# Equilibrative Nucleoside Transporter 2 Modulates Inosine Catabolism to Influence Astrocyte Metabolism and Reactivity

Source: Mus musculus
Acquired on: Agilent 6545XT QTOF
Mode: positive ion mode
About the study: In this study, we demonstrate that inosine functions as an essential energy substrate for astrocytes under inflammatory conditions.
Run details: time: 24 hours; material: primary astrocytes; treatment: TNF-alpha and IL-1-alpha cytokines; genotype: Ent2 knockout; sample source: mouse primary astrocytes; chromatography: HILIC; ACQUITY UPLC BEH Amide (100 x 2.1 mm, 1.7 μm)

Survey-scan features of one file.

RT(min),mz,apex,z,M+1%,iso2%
11.60,203.222,3.4e2,-,-,-
11.61,119.087,2.3e2,-,-,-
11.62,107.086,3.6e2,-,-,-
11.62,202.105,3.2e2,-,-,-
11.63,463.316,2.9e2,-,-,-
11.64,320.873,3.7e2,-,-,-
11.65,436.112,4.5e2,-,-,-
11.66,123.055,2.7e2,-,-,-
11.67,109.064,4.2e2,-,-,-
11.68,619.180,4.2e2,-,-,-
11.68,125.071,3.4e2,-,-,-
11.69,156.139,4.6e2,-,-,-
11.69,124.077,2.8e2,-,-,-
11.70,359.123,3.4e2,-,-,-
11.71,663.451,4.6e2,-,-,-
11.71,157.169,3.1e2,-,-,-
11.72,119.086,3.5e2,-,-,-
11.72,449.358,3.2e2,-,-,-
11.74,393.288,2.4e2,-,-,-
11.76,104.071,1.4e3,-,-,-
11.76,195.138,3.1e2,-,-,-
11.76,202.105,2.9e2,-,-,-
11.76,137.097,4.0e2,-,-,-
11.77,680.478,4.6e2,-,-,-
11.77,181.123,3.2e2,-,-,-
11.78,85.065,2.8e2,-,-,-
11.78,359.124,2.8e2,-,-,-
11.79,84.045,3.3e2,-,-,-
11.82,449.357,2.9e2,-,-,-
11.84,79.054,3.1e2,-,-,-
11.86,157.169,3.1e2,-,-,-
11.86,183.101,3.0e2,-,-,-
11.88,111.044,3.7e2,-,-,-
11.88,141.091,3.0e2,-,-,-
11.91,359.123,2.8e2,-,-,-
11.91,759.219,3.3e2,-,-,-
11.93,124.076,4.0e2,-,-,-
11.94,200.095,3.5e2,-,-,-
11.94,84.045,2.7e2,-,-,-
11.96,78.984,3.7e2,-,-,-
